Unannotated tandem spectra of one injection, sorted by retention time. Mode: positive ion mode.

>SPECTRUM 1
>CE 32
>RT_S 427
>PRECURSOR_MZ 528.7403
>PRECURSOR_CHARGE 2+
#;peak_mz;intensity
1;528.7404;100
2;435.7005;14
3;110.0713;6
4;379.1562;5
5;86.0965;4
6;84.0448;4
7;436.2040;3
8;1034.5078;3
9;188.0702;3
10;202.0831;3
11;159.0912;3
12;848.4248;3
13;112.0873;2
14;201.1249;2
15;84.0809;2
16;129.1027;2
17;370.1531;2
18;415.1956;2
END

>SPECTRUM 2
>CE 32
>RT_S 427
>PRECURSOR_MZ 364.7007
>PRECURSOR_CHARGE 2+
#;peak_mz;intensity
1;84.0445;100
2;86.0965;55
3;197.1287;47
4;101.0711;28
5;132.1022;28
6;254.1501;27
7;243.1344;18
8;341.1819;18
9;169.1337;17
10;98.0967;16
11;323.1732;14
12;129.1021;14
13;211.1808;14
14;129.0667;14
15;226.1171;12
16;235.1218;12
17;112.1118;11
18;313.1863;11
END

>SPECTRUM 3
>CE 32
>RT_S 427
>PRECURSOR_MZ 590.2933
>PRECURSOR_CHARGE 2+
#;peak_mz;intensity
1;568.7899;100
2;722.4000;79
3;110.0717;71
4;84.0445;55
5;159.0764;55
6;141.0656;51
7;129.1024;48
8;212.1388;46
9;187.0720;43
10;497.2607;40
11;594.3417;40
12;86.0966;36
13;156.0772;34
14;223.1450;34
15;84.0809;32
16;897.4575;31
17;993.5206;30
18;240.1359;29
END

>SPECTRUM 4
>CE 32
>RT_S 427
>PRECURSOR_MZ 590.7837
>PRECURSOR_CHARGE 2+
#;peak_mz;intensity
1;568.7903;100
2;722.3996;81
3;110.0717;80
4;159.0766;69
5;212.1396;66
6;141.0659;64
7;187.0721;61
8;84.0446;56
9;569.2924;56
10;129.1023;49
11;156.0772;46
12;240.1352;44
13;594.3408;44
14;897.4533;40
15;86.0964;38
16;102.0552;36
17;724.4106;33
18;723.4068;31
END

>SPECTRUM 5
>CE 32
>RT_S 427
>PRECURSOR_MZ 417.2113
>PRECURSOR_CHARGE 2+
#;peak_mz;intensity
1;74.0601;100
2;203.1029;100
3;603.3256;67
4;188.0708;53
5;84.0445;50
6;231.0977;45
7;140.0703;37
8;205.0973;26
9;168.0655;23
10;102.0551;23
11;185.0924;22
12;159.0947;18
13;269.1244;17
14;604.3287;17
15;70.0653;17
16;732.3689;16
17;86.0965;15
18;112.0884;12
END

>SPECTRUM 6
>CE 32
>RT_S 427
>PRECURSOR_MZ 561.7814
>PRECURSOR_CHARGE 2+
#;peak_mz;intensity
1;561.7821;100
2;212.1398;68
3;110.0716;43
4;156.0771;40
5;240.1347;38
6;883.4304;35
7;669.3325;26
8;113.0711;23
9;784.3593;22
10;532.2681;19
11;884.4329;12
12;531.7493;11
13;724.4152;10
14;553.2711;10
15;195.1138;10
16;84.0445;10
17;540.2644;9
18;239.1514;9
END

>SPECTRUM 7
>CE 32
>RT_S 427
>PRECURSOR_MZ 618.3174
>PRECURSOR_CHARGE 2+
#;peak_mz;intensity
1;245.0769;100
2;110.0714;79
3;86.0966;75
4;358.1612;62
5;129.1025;50
6;217.0815;47
7;136.0758;38
8;765.3934;30
9;666.3271;29
10;471.2464;20
11;101.0711;18
12;201.1239;17
13;243.1439;16
14;226.1203;16
15;878.4929;14
16;389.2031;13
17;147.0765;13
18;503.2488;13
END

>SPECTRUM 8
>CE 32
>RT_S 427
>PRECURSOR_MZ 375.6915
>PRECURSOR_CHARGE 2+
#;peak_mz;intensity
1;86.0965;100
2;375.6920;59
3;112.1123;33
4;319.1497;32
5;637.2957;31
6;169.1335;19
7;197.1272;15
8;554.2520;15
9;98.0963;15
10;524.2048;13
11;110.0715;12
12;367.1790;12
13;441.1725;11
14;310.6373;11
15;84.0444;10
16;56.0499;9
17;620.2676;9
18;310.1472;9
END

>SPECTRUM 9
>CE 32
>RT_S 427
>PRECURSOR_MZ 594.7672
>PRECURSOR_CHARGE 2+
#;peak_mz;intensity
1;462.2958;100
2;110.0714;76
3;576.3111;69
4;443.2729;66
5;577.3203;37
6;572.7718;25
7;558.3014;22
8;461.2848;20
9;444.2736;19
10;442.2700;13
11;573.2689;11
12;426.2515;11
13;504.2375;9
14;508.3042;8
15;425.2610;8
16;489.2818;7
17;225.0979;6
18;136.0883;6
END

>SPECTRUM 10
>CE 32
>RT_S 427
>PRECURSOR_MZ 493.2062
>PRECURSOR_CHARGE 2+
#;peak_mz;intensity
1;493.2041;100
2;471.1931;51
3;378.1539;22
4;471.6932;21
5;159.0918;20
6;339.0607;13
7;291.5955;13
8;311.0659;13
9;462.6806;12
10;312.6067;10
11;86.0966;10
12;484.1970;10
13;484.6910;10
14;400.1651;9
15;110.0713;9
16;369.1535;7
17;369.6432;6
18;378.6561;6
END

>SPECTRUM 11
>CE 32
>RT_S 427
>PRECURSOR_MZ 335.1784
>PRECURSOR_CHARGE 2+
#;peak_mz;intensity
1;136.0759;100
2;156.0768;81
3;110.0715;44
4;319.1399;35
5;315.1934;25
6;317.1629;24
7;159.0921;24
8;297.1848;17
9;301.1280;17
10;470.2667;15
11;119.0495;13
12;326.1738;12
13;130.0663;11
14;488.2743;11
15;91.0544;10
16;317.6664;10
17;302.1182;9
18;147.0440;9
END

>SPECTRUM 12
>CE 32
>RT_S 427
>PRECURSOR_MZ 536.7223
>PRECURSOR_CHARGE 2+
#;peak_mz;intensity
1;110.0715;100
2;521.5876;27
3;86.0966;26
4;521.9152;20
5;84.0809;17
6;514.7104;17
7;129.1024;15
8;84.0446;15
9;164.0824;15
10;136.0908;14
11;159.0940;10
12;515.2202;9
13;527.7273;9
14;421.7051;9
15;807.4868;8
16;526.2595;8
17;155.0928;8
18;95.0606;7
END

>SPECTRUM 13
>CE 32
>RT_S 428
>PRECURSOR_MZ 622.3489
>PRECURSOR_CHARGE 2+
#;peak_mz;intensity
1;110.0715;100
2;86.0966;63
3;120.0809;41
4;129.1024;37
5;101.0709;28
6;185.1650;22
7;201.1233;21
8;136.0755;21
9;748.3901;11
10;617.9141;11
11;102.0547;9
12;237.1260;9
13;213.1600;9
14;751.7081;8
15;748.7248;8
16;597.0264;7
17;132.1014;7
18;111.0740;7
END

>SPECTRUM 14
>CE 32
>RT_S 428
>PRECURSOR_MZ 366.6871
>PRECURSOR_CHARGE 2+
#;peak_mz;intensity
1;188.0707;100
2;159.0919;68
3;397.1830;58
4;130.0655;35
5;334.6792;34
6;510.2662;33
7;205.0972;30
8;86.0966;29
9;482.2726;22
10;84.0445;21
11;112.0870;21
12;70.0653;19
13;146.0605;18
14;115.0867;14
15;335.1837;12
16;102.0552;12
17;132.0798;9
18;189.0734;9
END

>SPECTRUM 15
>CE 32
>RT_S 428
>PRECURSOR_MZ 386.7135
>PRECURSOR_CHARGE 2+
#;peak_mz;intensity
1;129.1024;100
2;490.2614;52
3;156.1023;47
4;255.1704;45
5;86.0966;43
6;211.1805;41
7;98.0965;40
8;72.0809;34
9;186.1240;28
10;84.0808;22
11;344.1922;18
12;257.1606;16
13;112.1123;14
14;234.1077;13
15;419.2251;11
16;491.2703;10
17;142.0875;9
18;239.1752;9
END

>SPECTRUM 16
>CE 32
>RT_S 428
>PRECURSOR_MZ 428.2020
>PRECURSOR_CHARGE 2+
#;peak_mz;intensity
1;428.1985;100
2;833.4199;16
3;203.1023;8
4;231.0965;7
5;335.1624;6
6;603.3205;6
7;834.4066;6
8;70.0654;6
9;406.1888;6
10;269.1257;5
11;251.1135;5
12;84.0444;5
13;112.0868;5
14;647.3330;5
15;102.0552;3
16;516.2381;3
17;86.0968;3
18;188.0713;3
END

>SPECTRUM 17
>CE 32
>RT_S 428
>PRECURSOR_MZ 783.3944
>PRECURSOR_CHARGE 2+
#;peak_mz;intensity
1;666.3205;100
2;129.1023;81
3;765.3890;65
4;136.0757;64
5;244.0922;52
6;783.3930;49
7;503.2555;48
8;389.2109;47
9;130.0861;45
10;226.1195;43
11;243.1452;41
12;878.4716;40
13;147.0765;40
14;245.0765;38
15;261.1198;35
16;227.0660;35
17;185.0912;33
18;358.1610;32
END

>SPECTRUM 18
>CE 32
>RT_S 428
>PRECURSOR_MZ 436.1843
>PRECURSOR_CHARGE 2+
#;peak_mz;intensity
1;414.1718;100
2;159.0921;42
3;414.6726;34
4;321.1341;27
5;130.0654;25
6;188.0710;14
7;312.1309;12
8;405.6631;8
9;405.1596;8
10;86.0965;7
11;205.0987;6
12;404.2603;6
13;70.0652;6
14;290.1361;6
15;132.0809;5
16;255.5844;5
17;321.6357;5
18;396.6555;5
END

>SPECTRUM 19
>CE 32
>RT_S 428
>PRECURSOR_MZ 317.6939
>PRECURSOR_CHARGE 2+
#;peak_mz;intensity
1;168.5869;100
2;110.0713;88
3;156.0768;66
4;136.0739;43
5;299.6843;41
6;84.0811;37
7;86.0967;24
8;205.0968;21
9;188.0702;19
10;308.6868;18
11;300.1892;17
12;310.1887;17
13;297.1848;16
14;284.1721;15
15;290.6792;14
16;470.2650;11
17;164.0831;11
18;129.1030;11
END

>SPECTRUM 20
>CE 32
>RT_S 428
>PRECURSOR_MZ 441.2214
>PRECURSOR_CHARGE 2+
#;peak_mz;intensity
1;441.2259;100
2;227.1394;38
3;110.0713;33
4;583.3195;15
5;86.0967;14
6;419.2275;13
7;112.1125;13
8;84.0811;8
9;284.1715;8
10;209.1278;6
11;423.2089;6
12;129.1020;6
13;156.0757;5
14;255.1329;5
15;114.0552;5
16;266.1610;5
17;419.7281;4
18;70.0651;4
END

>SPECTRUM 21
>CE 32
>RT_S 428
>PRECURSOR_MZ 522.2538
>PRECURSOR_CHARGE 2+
#;peak_mz;intensity
1;86.0965;100
2;110.0714;90
3;84.0445;67
4;129.1024;54
5;201.1237;48
6;136.0752;44
7;84.0808;37
8;760.3839;33
9;661.3211;31
10;156.0774;27
11;101.0707;23
12;666.3215;19
13;256.1265;17
14;532.2706;16
15;88.0389;15
16;515.6237;14
17;243.1418;13
18;226.1188;12
END

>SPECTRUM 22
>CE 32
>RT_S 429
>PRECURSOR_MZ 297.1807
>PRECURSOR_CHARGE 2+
#;peak_mz;intensity
1;299.0616;100
2;281.0515;21
3;283.0309;16
4;297.1813;12
5;265.0194;7
6;300.0617;6
7;60.0446;5
8;93.0702;4
9;84.0809;4
10;465.2689;4
11;266.9988;3
12;73.0465;3
13;287.6778;3
14;222.1502;3
15;487.3187;3
16;288.1763;3
17;505.3239;2
END

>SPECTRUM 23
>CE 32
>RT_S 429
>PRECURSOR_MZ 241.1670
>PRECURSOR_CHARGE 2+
#;peak_mz;intensity
1;183.9124;100
2;229.0009;73
3;227.0192;64
4;353.2430;48
5;84.0808;41
6;223.1589;40
7;227.9393;32
8;201.9234;31
9;83.0859;24
10;243.0151;23
11;100.0757;22
12;93.0699;21
13;224.1637;20
14;188.1184;20
15;111.0795;18
16;99.0810;17
17;81.0701;16
18;209.1264;15
END

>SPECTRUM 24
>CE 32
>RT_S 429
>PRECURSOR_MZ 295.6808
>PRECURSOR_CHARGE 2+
#;peak_mz;intensity
1;286.6736;100
2;84.0807;55
3;295.6805;47
4;287.1777;42
5;277.6708;27
6;255.1525;26
7;218.8689;13
8;281.9123;12
9;255.6516;11
10;263.6763;10
11;81.0697;9
12;236.8770;9
13;70.0655;8
14;217.1225;8
15;246.1466;8
16;268.9043;8
17;180.6029;7
END

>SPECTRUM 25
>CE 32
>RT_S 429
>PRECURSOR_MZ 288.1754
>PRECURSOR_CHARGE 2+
#;peak_mz;intensity
1;84.0809;100
2;288.1752;90
3;272.6195;70
4;279.1725;64
5;81.0701;20
6;129.1025;18
7;110.0718;18
8;60.0448;16
9;279.6732;15
10;156.0771;14
11;447.2466;12
12;429.2366;11
13;487.3094;10
14;332.2156;9
15;389.1668;9
16;261.1635;9
17;411.2282;8
18;175.1197;8
END

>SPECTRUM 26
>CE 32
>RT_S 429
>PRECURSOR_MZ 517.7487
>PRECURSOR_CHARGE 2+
#;peak_mz;intensity
1;86.0966;100
2;136.0758;84
3;72.0809;76
4;120.0811;76
5;110.0715;58
6;129.1025;50
7;84.0447;49
8;666.3166;37
9;84.0812;36
10;101.0712;26
11;202.0829;24
12;833.4134;18
13;188.0732;18
14;509.2361;18
15;603.3262;18
16;503.2587;18
17;674.3102;16
18;102.0552;16
END

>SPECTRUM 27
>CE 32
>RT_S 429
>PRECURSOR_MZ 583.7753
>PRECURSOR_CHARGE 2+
#;peak_mz;intensity
1;110.0714;100
2;566.3436;88
3;561.7828;86
4;186.1240;72
5;212.1397;49
6;768.4086;46
7;86.0966;45
8;562.2825;41
9;768.8943;39
10;156.0771;36
11;129.1026;33
12;84.0807;30
13;240.1357;28
14;84.0444;28
15;883.4331;27
16;573.0233;25
17;669.3319;24
18;214.1186;21
END

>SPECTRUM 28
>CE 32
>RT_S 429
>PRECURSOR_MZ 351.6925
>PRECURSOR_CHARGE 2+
#;peak_mz;intensity
1;86.0965;100
2;132.1022;45
3;84.0445;19
4;101.0711;9
5;115.0506;9
6;334.2370;8
7;312.1304;7
8;216.0980;7
9;198.0891;6
10;458.2021;6
11;87.0557;6
12;201.0986;6
13;245.1852;5
14;330.1409;5
15;129.0657;5
16;184.0718;4
17;240.0976;4
18;423.1624;4
END

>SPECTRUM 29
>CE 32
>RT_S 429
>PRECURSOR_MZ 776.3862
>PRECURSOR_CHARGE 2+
#;peak_mz;intensity
1;776.3957;100
2;666.3210;66
3;129.1024;55
4;765.3887;43
5;110.0715;37
6;136.0757;36
7;503.2561;34
8;244.0925;33
9;120.0811;30
10;389.2100;27
11;878.4729;26
12;226.1231;26
13;243.1464;25
14;147.0761;24
15;245.0766;23
16;261.1208;23
17;171.0767;22
18;227.0660;21
END

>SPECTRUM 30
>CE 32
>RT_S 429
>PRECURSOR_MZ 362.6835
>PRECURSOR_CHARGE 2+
#;peak_mz;intensity
1;86.0965;100
2;132.1024;41
3;283.1379;24
4;480.1830;23
5;565.2701;21
6;452.1854;19
7;87.0554;17
8;115.0501;17
9;593.2672;13
10;610.3165;11
11;462.1707;7
12;324.1278;6
13;369.1516;6
14;575.2592;6
15;274.6308;6
16;523.2846;5
17;84.0449;5
18;101.0716;5
END

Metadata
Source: Homo sapiens
Instrument: Thermo Q Exactive HF-X Orbitrap
Material: seminal plasma
Clinical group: low semen quality
Birth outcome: Not-live birth
Sample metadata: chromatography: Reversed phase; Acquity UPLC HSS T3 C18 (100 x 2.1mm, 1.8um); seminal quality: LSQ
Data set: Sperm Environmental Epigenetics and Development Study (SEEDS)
